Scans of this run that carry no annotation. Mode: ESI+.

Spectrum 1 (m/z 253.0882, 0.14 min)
Peak m/z | Height
:-: | :-:
59.0626 | 399
116.9676 | 605
134.9787 | 50
152.9881 | 28
195.0356 | 1000
235.0757 | 22
253.0852 | 102

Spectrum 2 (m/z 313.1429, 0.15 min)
Peak m/z | Height
:-: | :-:
65.0394 | 67
91.0530 | 425
118.0820 | 63
119.0902 | 118
149.0239 | 1000
205.0876 | 518
239.0643 | 103
313.1468 | 213

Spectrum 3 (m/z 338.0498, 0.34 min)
Peak m/z | Height
:-: | :-:
71.0388 | 169
73.0348 | 22
88.0645 | 153
90.0613 | 35
105.0897 | 31
177.0430 | 876
179.0405 | 1000
196.0683 | 39
230.0494 | 51
232.0443 | 86
283.0586 | 22
285.0477 | 170

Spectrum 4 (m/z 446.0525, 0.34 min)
Peak m/z | Height
:-: | :-:
88.0643 | 94
90.0638 | 53
177.0428 | 751
179.0403 | 1000
181.0352 | 180
232.0415 | 156
234.0397 | 79
283.0484 | 99
285.0459 | 502
287.0428 | 340
338.0476 | 434
340.0460 | 554
393.0536 | 55
446.0518 | 80

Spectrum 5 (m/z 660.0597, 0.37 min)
Peak m/z | Height
:-: | :-:
177.0436 | 130
179.0426 | 184
181.0357 | 211
285.0525 | 215
287.0419 | 149
338.0506 | 1000
340.0472 | 795
393.0532 | 340
444.0605 | 392
446.0497 | 693
446.0601 | 352
448.0388 | 290
499.0605 | 777
501.0630 | 526

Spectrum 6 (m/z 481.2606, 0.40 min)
Peak m/z | Height
:-: | :-:
136.9396 | 1000
202.9671 | 70
218.9422 | 738
234.9160 | 185
284.9721 | 66
300.9442 | 686
316.9182 | 800
382.9476 | 153
398.9207 | 109
481.2559 | 65

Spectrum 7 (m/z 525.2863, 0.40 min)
Peak m/z | Height
:-: | :-:
112.8970 | 250
114.8922 | 670
180.9677 | 150
202.9678 | 119
262.9254 | 411
270.8138 | 122
278.8994 | 809
284.9669 | 312
302.9481 | 97
344.7580 | 311
360.9571 | 353
426.7690 | 154
442.8988 | 1000
525.2881 | 770

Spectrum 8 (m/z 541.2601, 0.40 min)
Peak m/z | Height
:-: | :-:
112.8957 | 61
114.8932 | 149
136.9389 | 69
262.9240 | 43
276.8962 | 45
278.8991 | 196
294.8716 | 193
300.9480 | 41
302.9471 | 31
376.9331 | 41
440.9102 | 43
442.9060 | 139
458.8747 | 110
541.2601 | 1000

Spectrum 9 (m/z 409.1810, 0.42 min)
Peak m/z | Height
:-: | :-:
112.8966 | 173
114.8937 | 268
136.9408 | 125
210.8733 | 55
212.8694 | 168
212.9690 | 62
234.9173 | 68
236.9158 | 33
268.8341 | 25
276.9135 | 20
308.8506 | 81
310.8482 | 530
310.9484 | 53
409.1850 | 1000

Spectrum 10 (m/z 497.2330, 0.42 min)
Peak m/z | Height
:-: | :-:
136.9402 | 1000
218.9428 | 628
234.9166 | 394
300.9456 | 267
316.9195 | 881
332.8936 | 172
398.9211 | 261
414.8987 | 65
497.2354 | 197

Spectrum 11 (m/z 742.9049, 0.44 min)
Peak m/z | Height
:-: | :-:
136.9398 | 224
218.9430 | 246
292.8746 | 208
300.9448 | 558
308.8538 | 179
316.9212 | 452
398.9245 | 186
464.7819 | 233
480.9220 | 626
488.8269 | 232
562.9272 | 792
578.9033 | 537
610.8566 | 181
742.9047 | 1000

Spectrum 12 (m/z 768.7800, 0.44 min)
Peak m/z | Height
:-: | :-:
292.8765 | 270
294.8719 | 421
316.9189 | 214
332.8932 | 180
474.8559 | 245
488.8297 | 208
490.8341 | 276
570.8314 | 169
572.8257 | 450
588.8084 | 354
670.7908 | 478
708.7514 | 154
719.4207 | 276
768.7768 | 1000

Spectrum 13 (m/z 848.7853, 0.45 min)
Peak m/z | Height
:-: | :-:
292.8745 | 406
308.8506 | 138
316.9188 | 245
414.8961 | 119
472.8535 | 375
488.8286 | 203
496.9002 | 116
554.8589 | 256
570.8300 | 420
652.8307 | 198
668.8089 | 199
750.8104 | 470
799.4564 | 206
848.7861 | 1000

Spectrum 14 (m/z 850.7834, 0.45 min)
Peak m/z | Height
:-: | :-:
234.9123 | 142
292.8743 | 299
294.8708 | 364
316.9163 | 154
472.8514 | 201
474.8557 | 157
490.8254 | 160
556.8540 | 186
572.8289 | 325
654.8272 | 222
668.8087 | 142
670.7880 | 177
752.8098 | 458
850.7792 | 1000

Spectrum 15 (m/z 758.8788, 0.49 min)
Peak m/z | Height
:-: | :-:
136.9429 | 284
184.0715 | 253
234.9174 | 549
300.9446 | 690
308.8463 | 164
316.9209 | 416
480.9158 | 205
480.9381 | 375
496.9068 | 416
562.9236 | 222
578.8882 | 337
578.9109 | 225
660.8956 | 1000
758.8863 | 998

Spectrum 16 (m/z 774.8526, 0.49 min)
Peak m/z | Height
:-: | :-:
218.9453 | 398
234.9176 | 592
316.9117 | 761
332.8875 | 562
398.9343 | 444
414.8977 | 592
480.9220 | 563
496.9201 | 370
594.8688 | 417
594.8825 | 822
676.8790 | 668
725.4188 | 829
725.9284 | 553
774.8453 | 1000

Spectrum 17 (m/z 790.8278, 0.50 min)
Peak m/z | Height
:-: | :-:
136.9382 | 219
234.9194 | 466
316.9219 | 1000
332.8755 | 256
332.8911 | 555
387.1889 | 461
496.8958 | 626
512.8691 | 318
512.8882 | 371
594.8605 | 514
594.8821 | 799
610.8536 | 231
692.8825 | 246
741.4420 | 764

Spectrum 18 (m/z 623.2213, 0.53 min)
Peak m/z | Height
:-: | :-:
219.1812 | 28
237.0817 | 57
325.0967 | 135
337.0999 | 72
376.9304 | 43
409.1632 | 24
425.1357 | 281
427.1353 | 80
429.1382 | 26
458.9544 | 25
525.0638 | 41
574.3859 | 17
621.3502 | 29
623.2247 | 1000

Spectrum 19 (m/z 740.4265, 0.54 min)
Peak m/z | Height
:-: | :-:
295.1293 | 123
354.2016 | 812
365.7886 | 31
425.1322 | 445
426.1309 | 104
426.1473 | 113
427.1430 | 19
427.1579 | 22
453.1258 | 34
453.1720 | 417
454.1729 | 146
740.4292 | 1000

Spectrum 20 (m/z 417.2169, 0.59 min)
Peak m/z | Height
:-: | :-:
91.0539 | 33
117.0717 | 23
119.0861 | 800
120.0891 | 516
121.0922 | 144
133.0649 | 22
134.0678 | 16
135.0797 | 63
136.0843 | 43
137.0881 | 24
399.1997 | 32
400.3425 | 33
417.2167 | 1000

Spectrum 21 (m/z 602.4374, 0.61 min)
Peak m/z | Height
:-: | :-:
59.0554 | 23
89.0613 | 15
101.0977 | 15
133.0874 | 19
145.1201 | 19
147.1018 | 15
159.1361 | 28
203.1668 | 30
335.2421 | 22
349.2511 | 15
585.4202 | 58
585.4366 | 41
593.9119 | 40
602.4427 | 1000

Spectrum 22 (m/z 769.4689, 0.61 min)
Peak m/z | Height
:-: | :-:
355.1702 | 9
355.1974 | 18
453.1662 | 184
454.1598 | 40
454.1758 | 17
454.2022 | 10
455.1672 | 108
455.1912 | 10
769.4679 | 1000

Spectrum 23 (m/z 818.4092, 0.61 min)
Peak m/z | Height
:-: | :-:
119.0856 | 97
135.0824 | 30
281.1397 | 47
387.1791 | 246
397.1966 | 21
404.2047 | 137
415.2100 | 1000
432.2378 | 504
818.4069 | 187

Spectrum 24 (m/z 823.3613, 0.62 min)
Peak m/z | Height
:-: | :-:
409.1603 | 217
433.2366 | 27
437.1923 | 1000
453.1660 | 81
823.3642 | 187

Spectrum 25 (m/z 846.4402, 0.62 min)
Peak m/z | Height
:-: | :-:
119.0862 | 117
135.0807 | 33
281.1382 | 75
415.2098 | 1000
432.2368 | 394
846.4376 | 154

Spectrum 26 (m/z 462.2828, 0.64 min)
Peak m/z | Height
:-: | :-:
119.0850 | 368
120.0879 | 238
121.0922 | 109
134.0934 | 68
135.0800 | 233
136.0820 | 79
224.1045 | 142
271.2066 | 91
282.1469 | 50
416.2137 | 132
417.2158 | 1000
427.3025 | 91
445.2272 | 112
445.2920 | 232

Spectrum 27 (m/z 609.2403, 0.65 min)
Peak m/z | Height
:-: | :-:
116.9673 | 87
195.0353 | 1000
609.2385 | 404

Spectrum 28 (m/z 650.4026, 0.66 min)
Peak m/z | Height
:-: | :-:
119.0838 | 57
135.0840 | 19
219.1731 | 410
281.1439 | 19
415.2114 | 376
432.2377 | 183
435.3423 | 16
438.1945 | 28
453.1640 | 24
454.1792 | 76
455.1740 | 33
456.1736 | 244
641.8960 | 39
650.4043 | 1000

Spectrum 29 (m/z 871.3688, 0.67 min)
Peak m/z | Height
:-: | :-:
453.1673 | 121
454.1698 | 246
455.1664 | 793
456.1680 | 1000
457.1705 | 550
871.3803 | 287

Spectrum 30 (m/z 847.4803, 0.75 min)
Peak m/z | Height
:-: | :-:
119.0857 | 147
120.0890 | 33
135.0805 | 38
281.1383 | 73
282.1403 | 35
415.2113 | 1000
416.2155 | 959
432.2379 | 414
433.2417 | 413

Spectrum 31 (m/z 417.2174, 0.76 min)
Peak m/z | Height
:-: | :-:
91.0558 | 18
107.0865 | 23
118.0740 | 18
119.0855 | 793
120.0891 | 513
121.0923 | 108
133.0626 | 19
135.0803 | 77
136.0851 | 45
137.0867 | 20
283.1428 | 20
297.1242 | 18
399.2176 | 20
417.2177 | 1000

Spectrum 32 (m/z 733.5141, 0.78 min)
Peak m/z | Height
:-: | :-:
133.0859 | 34
319.2285 | 67
416.2100 | 80
416.2188 | 18
437.1870 | 321
438.1911 | 104
453.1660 | 416
453.1894 | 109
455.1684 | 96
535.1868 | 21
539.3085 | 42
569.1302 | 32
716.5369 | 40
733.5156 | 1000

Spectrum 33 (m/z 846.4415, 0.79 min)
Peak m/z | Height
:-: | :-:
119.0858 | 90
135.0803 | 23
281.1374 | 58
415.2101 | 1000
432.2369 | 326
846.4384 | 104

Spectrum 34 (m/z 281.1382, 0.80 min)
Peak m/z | Height
:-: | :-:
69.0358 | 127
85.0303 | 85
91.0522 | 88
91.0576 | 82
103.0527 | 74
105.0688 | 157
107.0872 | 464
119.0833 | 96
129.0576 | 94
133.0647 | 978
135.0819 | 1000
147.0673 | 154
263.1261 | 111
281.1421 | 863

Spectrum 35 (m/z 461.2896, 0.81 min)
Peak m/z | Height
:-: | :-:
119.0859 | 407
120.0896 | 205
135.0807 | 123
136.0843 | 54
281.1368 | 69
282.1418 | 77
398.2011 | 24
415.2120 | 84
416.2136 | 1000
444.2104 | 45

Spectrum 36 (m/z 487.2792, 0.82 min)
Peak m/z | Height
:-: | :-:
59.0631 | 114
73.0789 | 7
100.1112 | 12
427.2294 | 10
470.3564 | 9
487.2791 | 1000

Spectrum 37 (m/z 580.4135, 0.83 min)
Peak m/z | Height
:-: | :-:
59.0515 | 30
133.0858 | 21
145.1223 | 32
147.1003 | 26
175.0961 | 19
177.1123 | 25
189.1489 | 21
329.7522 | 20
415.2085 | 23
437.1886 | 35
476.1494 | 33
563.2574 | 37
571.9024 | 134
580.4156 | 1000

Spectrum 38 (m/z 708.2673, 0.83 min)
Peak m/z | Height
:-: | :-:
119.0860 | 96
160.9737 | 70
195.0353 | 37
275.0421 | 49
276.0401 | 74
277.0353 | 606
281.1361 | 29
294.0619 | 102
415.2101 | 178
437.1911 | 57
438.1952 | 60
514.3212 | 45
609.2357 | 28
708.2673 | 1000

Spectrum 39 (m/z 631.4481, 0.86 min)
Peak m/z | Height
:-: | :-:
145.1199 | 23
437.1936 | 1000
614.4269 | 21
622.9436 | 54
631.4495 | 787

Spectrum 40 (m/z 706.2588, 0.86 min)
Peak m/z | Height
:-: | :-:
89.0622 | 29
119.0879 | 98
129.0738 | 78
133.0877 | 26
135.0840 | 44
158.9772 | 110
275.0349 | 654
277.0308 | 88
281.1332 | 25
292.0631 | 181
415.2115 | 301
706.2693 | 1000

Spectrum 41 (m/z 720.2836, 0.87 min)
Peak m/z | Height
:-: | :-:
129.0692 | 29
158.9763 | 67
275.0373 | 739
305.1204 | 22
306.0789 | 1000
720.2804 | 739

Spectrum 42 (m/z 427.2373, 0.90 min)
Peak m/z | Height
:-: | :-:
59.0628 | 376
232.9929 | 11
283.1791 | 10
284.1802 | 13
363.3253 | 10
391.3320 | 26
410.2935 | 13
410.3182 | 39
427.2357 | 1000

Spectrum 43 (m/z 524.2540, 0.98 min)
Peak m/z | Height
:-: | :-:
331.1315 | 140
377.0874 | 40
387.1919 | 64
394.0808 | 38
395.0887 | 65
395.1090 | 123
433.1500 | 69
450.1563 | 34
451.1617 | 1000
507.2165 | 81
524.2483 | 123

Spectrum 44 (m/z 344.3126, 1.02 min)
Peak m/z | Height
:-: | :-:
91.0574 | 45
128.0594 | 67
129.0692 | 249
152.0597 | 120
178.0757 | 48
207.1106 | 57
223.1079 | 219
251.0558 | 50
271.1640 | 52
284.0896 | 54
300.1580 | 55
327.0812 | 1000
327.1679 | 57
327.2149 | 57

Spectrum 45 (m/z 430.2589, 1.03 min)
Peak m/z | Height
:-: | :-:
85.0304 | 57
111.0432 | 33
119.0866 | 53
129.0537 | 27
133.0654 | 1000
133.0987 | 36
233.1131 | 36
251.1283 | 959
279.1243 | 191
385.1997 | 89
385.2096 | 38
395.1880 | 31
413.1912 | 330
430.2556 | 819

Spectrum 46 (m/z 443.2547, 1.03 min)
Peak m/z | Height
:-: | :-:
59.0628 | 449
119.0862 | 100
120.0916 | 64
195.0412 | 15
263.1278 | 125
264.1295 | 58
389.3377 | 65
397.1839 | 61
398.1886 | 33
398.2063 | 83
426.3184 | 34
443.2582 | 1000

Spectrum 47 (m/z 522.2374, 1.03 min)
Peak m/z | Height
:-: | :-:
260.9902 | 44
337.0235 | 116
393.0855 | 380
449.1476 | 1000
505.2127 | 81
522.2369 | 137

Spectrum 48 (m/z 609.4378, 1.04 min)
Peak m/z | Height
:-: | :-:
59.0527 | 33
115.1214 | 18
116.9697 | 91
134.9756 | 58
152.9893 | 34
195.0363 | 589
195.0569 | 15
221.1368 | 33
249.1709 | 26
277.2143 | 64
549.3481 | 26
600.9116 | 68
600.9343 | 81
609.4368 | 1000

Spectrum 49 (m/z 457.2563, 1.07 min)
Peak m/z | Height
:-: | :-:
59.0623 | 1000
60.0663 | 121
119.0830 | 113
133.0986 | 131
156.1356 | 292
158.9122 | 131
161.1315 | 714
198.9858 | 110
311.1171 | 183
337.2059 | 947
355.2123 | 147
404.3155 | 313
440.2672 | 436
440.3328 | 218

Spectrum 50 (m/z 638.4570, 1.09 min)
Peak m/z | Height
:-: | :-:
59.0516 | 21
89.0619 | 20
101.0956 | 27
159.1396 | 35
189.1478 | 14
191.1246 | 17
203.1652 | 15
203.1704 | 13
217.1778 | 25
540.3055 | 14
585.3997 | 24
603.4493 | 15
629.9409 | 103
638.4563 | 1000

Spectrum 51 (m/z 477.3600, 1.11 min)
Peak m/z | Height
:-: | :-:
59.0508 | 46
101.0606 | 40
119.0821 | 32
173.1590 | 52
203.1625 | 170
468.8397 | 172
477.3533 | 1000

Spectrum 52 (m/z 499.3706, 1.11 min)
Peak m/z | Height
:-: | :-:
59.0538 | 90
87.0775 | 27
147.1035 | 106
173.1525 | 38
358.9467 | 110
372.9745 | 394
464.3287 | 126
499.3683 | 1000

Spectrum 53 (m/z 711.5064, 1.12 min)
Peak m/z | Height
:-: | :-:
59.0521 | 35
119.0833 | 87
147.1009 | 55
415.2149 | 46
416.2113 | 127
711.5040 | 1000

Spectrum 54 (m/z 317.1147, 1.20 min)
Peak m/z | Height
:-: | :-:
72.0891 | 28
118.9178 | 12
135.1110 | 13
196.9535 | 61
214.9601 | 48
246.2309 | 68
256.9673 | 261
264.2412 | 18
264.2527 | 35
274.9717 | 54
282.2489 | 280
300.2513 | 56
300.2635 | 185
317.1146 | 1000

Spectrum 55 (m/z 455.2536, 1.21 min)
Peak m/z | Height
:-: | :-:
59.0625 | 816
101.0649 | 38
446.8339 | 40
455.2521 | 1000

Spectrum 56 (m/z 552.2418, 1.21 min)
Peak m/z | Height
:-: | :-:
58.0674 | 28
116.9687 | 104
134.9802 | 25
195.0355 | 1000
274.2749 | 248
358.2154 | 748
494.3175 | 59
499.3802 | 42
552.2423 | 409

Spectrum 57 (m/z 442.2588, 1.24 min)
Peak m/z | Height
:-: | :-:
107.0863 | 22
119.0855 | 179
129.0574 | 24
133.0637 | 66
135.0801 | 54
149.0959 | 30
207.1026 | 86
263.1273 | 222
397.1989 | 1000
425.2341 | 58
425.3182 | 49
442.2602 | 284

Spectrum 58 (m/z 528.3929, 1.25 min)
Peak m/z | Height
:-: | :-:
133.0871 | 124
177.1121 | 101
315.2658 | 112
358.2136 | 179
371.2377 | 121
387.2864 | 121
429.3647 | 104
457.3665 | 108
475.3742 | 444
493.3867 | 590
511.3814 | 395
511.4028 | 385
519.8700 | 144
528.3956 | 1000

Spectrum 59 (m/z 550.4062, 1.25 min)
Peak m/z | Height
:-: | :-:
59.0515 | 34
89.0594 | 114
119.0841 | 49
147.1002 | 33
159.1454 | 57
195.0301 | 38
217.1789 | 53
219.1644 | 106
347.2492 | 67
399.1778 | 54
533.2347 | 41
533.2557 | 245
541.8817 | 188
550.4044 | 1000

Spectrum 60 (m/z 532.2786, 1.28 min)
Peak m/z | Height
:-: | :-:
104.1103 | 72
262.1760 | 73
321.2379 | 16
360.2944 | 26
452.3894 | 10
459.2185 | 19
473.2007 | 211
515.3594 | 72
530.5692 | 31
532.2795 | 1000

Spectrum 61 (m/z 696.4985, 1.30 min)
Peak m/z | Height
:-: | :-:
115.1099 | 9
119.0827 | 15
159.1347 | 62
195.0279 | 35
195.0480 | 18
198.7612 | 18
203.1637 | 30
253.0827 | 102
254.0938 | 20
358.2173 | 228
501.2899 | 38
623.1744 | 42
687.9819 | 88
696.4980 | 1000

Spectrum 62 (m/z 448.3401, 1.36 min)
Peak m/z | Height
:-: | :-:
85.0300 | 31
215.1468 | 36
223.0529 | 94
271.2062 | 27
279.1134 | 40
319.0457 | 93
335.1749 | 44
375.1073 | 208
389.2549 | 45
431.1771 | 1000
448.3423 | 918

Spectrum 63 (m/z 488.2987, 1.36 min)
Peak m/z | Height
:-: | :-:
99.0445 | 60
119.0869 | 94
133.0652 | 479
135.0794 | 139
141.0902 | 69
177.1272 | 78
231.0988 | 176
233.1203 | 75
249.1113 | 1000
309.1699 | 145
415.2106 | 72
425.2267 | 99
471.2737 | 180
488.2954 | 679

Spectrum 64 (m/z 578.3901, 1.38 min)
Peak m/z | Height
:-: | :-:
104.1066 | 28
184.0732 | 142
451.1632 | 77
502.3315 | 68
520.3384 | 1000
561.2780 | 46
578.3875 | 121

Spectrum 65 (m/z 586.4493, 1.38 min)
Peak m/z | Height
:-: | :-:
89.0615 | 22
133.0847 | 63
175.1282 | 7
177.1095 | 12
221.1371 | 21
415.2505 | 164
527.2116 | 59
569.3809 | 18
569.4080 | 37
569.4415 | 74
586.4489 | 1000

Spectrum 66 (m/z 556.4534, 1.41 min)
Peak m/z | Height
:-: | :-:
221.1483 | 26
223.1725 | 32
279.2301 | 53
281.2470 | 25
345.2831 | 25
361.2710 | 29
375.3577 | 34
379.2824 | 64
391.3530 | 107
467.3881 | 29
485.4071 | 50
503.4062 | 375
521.4179 | 1000
539.4257 | 442

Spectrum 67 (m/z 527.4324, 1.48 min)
Peak m/z | Height
:-: | :-:
59.0628 | 283
104.1069 | 19
184.0767 | 15
219.1741 | 54
327.2050 | 35
328.2037 | 26
385.2671 | 20
386.2755 | 282
467.1495 | 15
467.2175 | 18
468.2807 | 68
509.2874 | 168
509.3794 | 28
527.4388 | 1000

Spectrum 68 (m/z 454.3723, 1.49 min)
Peak m/z | Height
:-: | :-:
59.0625 | 25
89.0620 | 160
100.1112 | 45
133.0869 | 140
149.0249 | 55
177.1146 | 203
239.1462 | 26
239.1567 | 62
283.1754 | 392
283.2015 | 49
419.3545 | 51
437.3425 | 611
437.4099 | 35
454.3773 | 1000

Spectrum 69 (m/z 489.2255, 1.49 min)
Peak m/z | Height
:-: | :-:
59.0633 | 247
59.0885 | 21
119.0882 | 15
383.1435 | 41
416.2316 | 28
418.3766 | 28
472.2657 | 90
489.2295 | 1000

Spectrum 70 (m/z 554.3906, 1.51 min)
Peak m/z | Height
:-: | :-:
184.0732 | 364
371.0971 | 21
413.2715 | 57
478.3418 | 27
496.3380 | 1000
501.3989 | 20
519.4149 | 33
537.4208 | 33
552.6807 | 29
554.3943 | 126

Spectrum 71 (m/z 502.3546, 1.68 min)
Peak m/z | Height
:-: | :-:
104.1061 | 100
119.0875 | 35
131.0071 | 27
133.0824 | 46
184.0737 | 36
291.2328 | 45
313.2744 | 66
359.2152 | 90
405.3609 | 85
443.2743 | 495
449.3684 | 45
485.2899 | 47
485.3415 | 99
502.3538 | 1000

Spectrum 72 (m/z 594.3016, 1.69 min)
Peak m/z | Height
:-: | :-:
104.1076 | 42
162.9448 | 13
184.0725 | 45
236.9937 | 10
400.3415 | 132
419.1856 | 23
431.1876 | 28
475.2117 | 24
478.2578 | 76
482.7442 | 30
496.3330 | 29
534.2894 | 102
535.2443 | 10
594.3044 | 1000

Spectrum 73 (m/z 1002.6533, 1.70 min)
Peak m/z | Height
:-: | :-:
104.1089 | 9
459.2457 | 26
478.3176 | 10
478.3377 | 22
496.3426 | 86
518.3157 | 57
534.2909 | 43
535.2998 | 5
558.2592 | 8
991.6710 | 209
991.7539 | 7
1002.6573 | 1000

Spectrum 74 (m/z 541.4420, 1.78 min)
Peak m/z | Height
:-: | :-:
104.1083 | 32
184.0728 | 111
281.2441 | 27
478.3333 | 57
496.3391 | 1000
505.4197 | 31
506.4222 | 37
523.4315 | 65

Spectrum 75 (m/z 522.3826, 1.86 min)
Peak m/z | Height
:-: | :-:
86.0979 | 46
104.1079 | 240
125.0002 | 51
184.0733 | 1000
258.1097 | 26
339.2874 | 57
445.2690 | 23
504.3435 | 420
520.6797 | 37

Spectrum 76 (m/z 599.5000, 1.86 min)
Peak m/z | Height
:-: | :-:
59.0627 | 136
104.1100 | 8
184.0723 | 31
195.0412 | 25
219.1742 | 19
237.0820 | 64
319.1908 | 64
372.2293 | 118
405.2010 | 9
526.1721 | 7
582.2509 | 33
582.4620 | 15
597.5624 | 33
599.4962 | 1000

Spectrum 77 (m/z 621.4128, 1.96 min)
Peak m/z | Height
:-: | :-:
184.0709 | 42
185.0775 | 15
319.1931 | 28
341.1838 | 180
426.3486 | 8
427.3618 | 16
522.3541 | 110
523.3411 | 6
561.3069 | 14
561.3690 | 9
561.3916 | 12
563.4291 | 17
619.4813 | 9
621.4113 | 1000

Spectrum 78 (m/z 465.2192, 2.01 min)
Peak m/z | Height
:-: | :-:
119.0876 | 146
197.0729 | 82
205.1019 | 70
213.0573 | 63
220.1253 | 366
223.1460 | 93
225.0676 | 95
235.1478 | 1000
237.1635 | 285
259.0147 | 91
281.1048 | 152
299.1238 | 75
313.1302 | 103
331.1476 | 750

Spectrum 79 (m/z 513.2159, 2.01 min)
Peak m/z | Height
:-: | :-:
104.1064 | 31
184.0714 | 57
185.0788 | 60
186.0786 | 36
232.9834 | 50
250.9846 | 35
319.1936 | 47
457.1498 | 1000
496.4043 | 31
513.2170 | 727

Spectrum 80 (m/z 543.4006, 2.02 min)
Peak m/z | Height
:-: | :-:
217.0205 | 14
280.9883 | 35
457.1646 | 14
483.2049 | 42
484.2454 | 21
487.1414 | 14
487.1679 | 122
525.2401 | 15
543.4011 | 1000

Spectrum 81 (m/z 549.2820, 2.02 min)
Peak m/z | Height
:-: | :-:
59.0636 | 264
104.1087 | 133
119.0856 | 234
120.0886 | 164
133.0678 | 111
184.0741 | 257
185.0784 | 69
195.0372 | 136
264.1355 | 144
435.1722 | 108
489.2250 | 115
490.2394 | 526
531.3515 | 119
532.2779 | 1000

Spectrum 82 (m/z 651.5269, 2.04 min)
Peak m/z | Height
:-: | :-:
59.0636 | 101
163.1087 | 16
184.0854 | 16
370.2121 | 28
372.2266 | 87
373.2357 | 15
511.3765 | 38
531.1190 | 17
539.1929 | 19
595.2413 | 111
595.2640 | 29
615.4548 | 24
649.5004 | 25
651.5228 | 1000

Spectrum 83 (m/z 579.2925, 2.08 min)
Peak m/z | Height
:-: | :-:
59.0622 | 111
119.0859 | 42
120.0845 | 18
175.0627 | 14
195.0403 | 19
237.1655 | 21
355.2114 | 15
415.1808 | 22
465.1664 | 36
523.2464 | 25
534.2590 | 21
534.2933 | 58
561.4119 | 13
579.2950 | 1000

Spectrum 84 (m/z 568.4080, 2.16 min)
Peak m/z | Height
:-: | :-:
104.1088 | 28
184.0730 | 115
374.3005 | 25
492.3427 | 53
510.3525 | 1000
533.4579 | 20
568.4078 | 130

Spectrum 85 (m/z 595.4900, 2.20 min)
Peak m/z | Height
:-: | :-:
184.0730 | 291
275.2817 | 74
279.2384 | 82
405.3711 | 172
435.3475 | 80
447.3782 | 190
497.0667 | 95
498.0801 | 162
541.4731 | 94
559.4655 | 898
560.4606 | 227
577.4770 | 1000
578.4870 | 92
595.4871 | 713

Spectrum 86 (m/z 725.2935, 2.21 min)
Peak m/z | Height
:-: | :-:
116.9678 | 82
134.9800 | 21
195.0355 | 1000
237.0825 | 105
397.1888 | 22
531.2847 | 30
725.2946 | 902

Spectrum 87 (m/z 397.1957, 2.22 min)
Peak m/z | Height
:-: | :-:
119.0846 | 726
135.0769 | 75
143.0810 | 61
149.0257 | 87
158.9759 | 89
197.1231 | 57
199.1187 | 71
263.1263 | 121
274.9750 | 56
296.1981 | 200
315.1611 | 84
352.3164 | 203
380.2183 | 132
397.1993 | 1000

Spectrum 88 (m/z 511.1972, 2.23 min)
Peak m/z | Height
:-: | :-:
60.0828 | 7
86.0986 | 14
104.1069 | 48
105.1105 | 10
124.9988 | 11
184.0723 | 240
185.0766 | 53
295.1825 | 8
328.2894 | 13
455.1332 | 250
473.1389 | 8
492.3406 | 16
493.3449 | 66
511.1960 | 1000

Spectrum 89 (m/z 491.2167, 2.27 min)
Peak m/z | Height
:-: | :-:
147.0267 | 90
195.0381 | 104
211.1283 | 108
232.9832 | 57
235.0779 | 128
239.1653 | 216
321.0282 | 166
322.0321 | 200
323.0284 | 184
377.0891 | 72
378.0930 | 640
379.1002 | 1000
434.1505 | 232
435.1661 | 753

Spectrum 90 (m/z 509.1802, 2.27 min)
Peak m/z | Height
:-: | :-:
104.1086 | 238
147.0199 | 140
184.0738 | 116
324.0403 | 176
377.1756 | 142
379.0933 | 131
380.0926 | 107
380.1056 | 183
436.1640 | 306
453.1085 | 156
491.3705 | 122
492.2093 | 189
492.2266 | 438
509.1815 | 1000

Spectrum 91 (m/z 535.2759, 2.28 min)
Peak m/z | Height
:-: | :-:
244.9955 | 58
279.2281 | 1000
295.1917 | 290
313.2103 | 60
322.0297 | 138
355.2157 | 265
373.2334 | 82
377.0900 | 122
378.0995 | 133
415.2322 | 264
433.1575 | 381
434.1537 | 796
490.2119 | 195
535.2743 | 634

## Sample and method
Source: Homo sapiens
Time: baseline
Material: serum
Treatment: before aromatase inhibitor therapy
Method: positive mode
Clinical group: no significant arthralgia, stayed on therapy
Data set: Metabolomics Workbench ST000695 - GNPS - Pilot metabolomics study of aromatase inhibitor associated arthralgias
